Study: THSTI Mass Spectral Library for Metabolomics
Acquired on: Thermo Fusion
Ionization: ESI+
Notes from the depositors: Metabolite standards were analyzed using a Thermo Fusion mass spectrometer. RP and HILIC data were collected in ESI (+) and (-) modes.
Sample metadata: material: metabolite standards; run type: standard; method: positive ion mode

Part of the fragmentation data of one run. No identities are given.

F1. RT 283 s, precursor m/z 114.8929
- abundant: 72.0806 / 79.0540 / 96.0805

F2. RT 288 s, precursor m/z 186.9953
- abundant: 104.9922
- low abundance: 53.0739 / 66.0047 / 73.9300 / 85.9852 / 112.8954 / 180.9855

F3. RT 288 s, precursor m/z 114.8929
- abundant: 72.0806 / 79.0541 / 96.0806
- less abundant: 69.0697 / 85.0809 / 95.1339

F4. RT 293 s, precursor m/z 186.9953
- abundant: 104.9922
- low abundance: 54.9565 / 88.0214 / 117.9022 / 122.0552

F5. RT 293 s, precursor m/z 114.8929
- abundant: 72.0806 / 79.0540 / 96.0807
- less abundant: 59.9947 / 70.9360 / 77.0984 / 85.1064 / 100.0141 / 105.0169 / 114.8924

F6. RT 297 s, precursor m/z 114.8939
- abundant: 72.0806 / 79.0540 / 96.0805
- less abundant: 69.0698 / 77.8933

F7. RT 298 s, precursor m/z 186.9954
- abundant: 104.9922
- low abundance: 88.0215 / 98.0282 / 112.8956 / 122.8581 / 130.1584 / 154.8371 / 160.1207

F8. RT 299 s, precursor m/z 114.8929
- abundant: 69.0699 / 72.0807 / 79.0541 / 96.0808

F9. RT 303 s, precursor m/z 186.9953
- abundant: 104.9922
- low abundance: 73.0137 / 126.9299 / 130.1588 / 158.1440 / 164.1168

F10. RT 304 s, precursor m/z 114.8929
- abundant: 72.0806 / 79.0540
- less abundant: 75.1067 / 96.0806

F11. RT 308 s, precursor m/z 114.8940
- abundant: 69.0698 / 72.0806 / 79.0540 / 96.0807
- less abundant: 64.0829 / 72.0070 / 88.8641 / 89.0413

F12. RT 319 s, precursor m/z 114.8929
- abundant: 72.0806 / 79.0540
- less abundant: 96.0808

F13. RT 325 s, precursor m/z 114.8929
- abundant: 72.0807 / 79.0540 / 96.0807 / 97.0647
- less abundant: 76.0615

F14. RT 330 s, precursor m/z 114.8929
- abundant: 72.0805 / 79.0541
- less abundant: 62.9407 / 69.0698 / 76.9276 / 86.0162 / 96.0806 / 102.0810

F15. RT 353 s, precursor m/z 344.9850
- abundant: 104.9922 / 262.9805
- less abundant: 144.9269
- low abundance: 65.9515 / 112.8955 / 113.9345 / 129.9885 / 134.1140 / 173.8990 / 249.8457 / 314.3927

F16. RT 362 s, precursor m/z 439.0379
- abundant: 96.9217 / 365.1042
- less abundant: 381.0782
- low abundance: 112.8954 / 120.9658 / 160.9006 / 176.8741 / 203.0518 / 208.9137 / 241.0081 / 313.0284 / 323.9441

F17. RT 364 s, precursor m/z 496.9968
- abundant: 365.1046
- less abundant: 381.0788
- low abundance: 104.0971 / 106.8814 / 112.8952 / 113.1280 / 160.9006 / 239.7679 / 396.1240

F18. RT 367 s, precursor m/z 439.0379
- abundant: 96.9217 / 365.1042
- less abundant: 381.0783
- low abundance: 120.9658 / 160.9007 / 196.9393 / 238.1550 / 247.7645 / 275.0738 / 310.7644 / 313.0282 / 340.9276

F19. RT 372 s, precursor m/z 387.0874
- abundant: 104.9922
- less abundant: 116.9921 / 135.0027 / 165.0129 / 225.0339 / 297.0548
- low abundance: 56.9335 / 76.0709 / 112.0839 / 112.8956 / 231.1629 / 285.7907

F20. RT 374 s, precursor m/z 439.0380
- abundant: 96.9217 / 365.1043
- less abundant: 381.0782
- low abundance: 55.9211 / 104.9920 / 109.0012 / 120.9657 / 160.9009 / 308.8011 / 313.0285 / 378.2107

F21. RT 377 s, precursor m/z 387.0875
- abundant: 104.9921
- less abundant: 116.9920 / 135.0026 / 165.0132 / 225.0338 / 297.0552
- low abundance: 51.0438 / 51.9914 / 62.9069 / 64.9863 / 144.9273 / 177.0127 / 192.2473 / 232.1038 / 267.0443

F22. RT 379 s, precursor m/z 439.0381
- abundant: 96.9217 / 365.1044
- low abundance: 88.9121 / 108.9350 / 130.9872 / 138.0921 / 144.9270 / 160.9011 / 381.0784

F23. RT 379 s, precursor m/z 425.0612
- abundant: 365.1046
- low abundance: 144.9266 / 148.8131 / 148.8223 / 148.8307 / 165.0114 / 194.1431 / 250.1405 / 297.0552 / 367.1097 / 381.1332 / 413.0237

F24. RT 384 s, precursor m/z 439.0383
- abundant: 96.9217
- less abundant: 365.1043
- low abundance: 144.9273 / 160.9007 / 381.0785

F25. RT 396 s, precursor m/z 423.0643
- abundant: 365.1041
- low abundance: 64.0587 / 69.0748 / 80.9477 / 144.1452 / 144.9270 / 160.9006 / 240.9596 / 339.8363

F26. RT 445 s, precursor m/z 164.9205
- abundant: 119.0187 / 142.0347
- less abundant: 101.0083
- low abundance: 60.0306 / 71.1056 / 83.9962 / 107.0599 / 107.0708 / 137.0291 / 160.0448

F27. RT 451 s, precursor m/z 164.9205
- abundant: 119.0187 / 142.0346
- less abundant: 101.0082 / 137.0292
- low abundance: 124.0243 / 128.0343 / 160.0455 / 162.1080

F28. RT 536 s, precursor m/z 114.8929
- abundant: 72.0808
- less abundant: 79.0539 / 96.0807
- low abundance: 97.0647

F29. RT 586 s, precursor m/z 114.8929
- abundant: 72.0807
- less abundant: 79.0540 / 96.0806
- low abundance: 97.8653

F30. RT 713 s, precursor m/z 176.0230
- abundant: 118.0861
- low abundance: 54.0386 / 54.9734 / 54.9975 / 109.1035 / 120.8358

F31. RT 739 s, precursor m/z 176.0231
- abundant: 118.0861
- low abundance: 55.0555 / 90.9120 / 160.1062

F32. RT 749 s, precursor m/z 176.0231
- abundant: 118.0861
- low abundance: 95.1221 / 106.1168 / 144.0979

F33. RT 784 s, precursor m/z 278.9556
- abundant: 149.0229
- less abundant: 173.4729
- low abundance: 51.2470 / 52.2789 / 57.2878 / 66.4317 / 77.8211 / 80.0126 / 88.5989 / 110.6119 / 112.4079 / 173.4837 / 173.7855 / 240.5410 / 272.4795

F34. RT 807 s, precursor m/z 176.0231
- abundant: 118.0860
- less abundant: 173.4769
- low abundance: 73.7239 / 76.1725 / 98.9751 / 100.8091 / 116.9856 / 121.4606

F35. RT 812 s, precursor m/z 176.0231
- abundant: 118.0860
- less abundant: 98.9753
- low abundance: 70.0030 / 82.0075

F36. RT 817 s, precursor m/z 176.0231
- abundant: 118.0860
- less abundant: 98.9751
- low abundance: 50.0319 / 51.0352 / 57.9510 / 67.0349 / 116.9857

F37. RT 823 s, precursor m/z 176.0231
- abundant: 118.0861
- less abundant: 98.9751
- low abundance: 67.9585 / 74.0154 / 89.0329 / 116.9856 / 131.1239 / 163.9451

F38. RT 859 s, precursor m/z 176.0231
- abundant: 118.0861
- less abundant: 98.9752 / 116.9856
- low abundance: 61.9507 / 90.9917 / 167.9184

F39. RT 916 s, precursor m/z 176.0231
- abundant: 118.0860
- less abundant: 98.9751 / 116.9856
- low abundance: 61.0545 / 101.0682 / 134.9961

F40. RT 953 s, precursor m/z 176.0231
- abundant: 118.0861
- less abundant: 98.9752 / 116.9855
- low abundance: 54.8973 / 93.9572 / 114.0737 / 121.1234 / 134.9962

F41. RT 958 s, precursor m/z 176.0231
- abundant: 118.0861
- less abundant: 98.9753 / 116.9857
- low abundance: 134.9962 / 141.8432
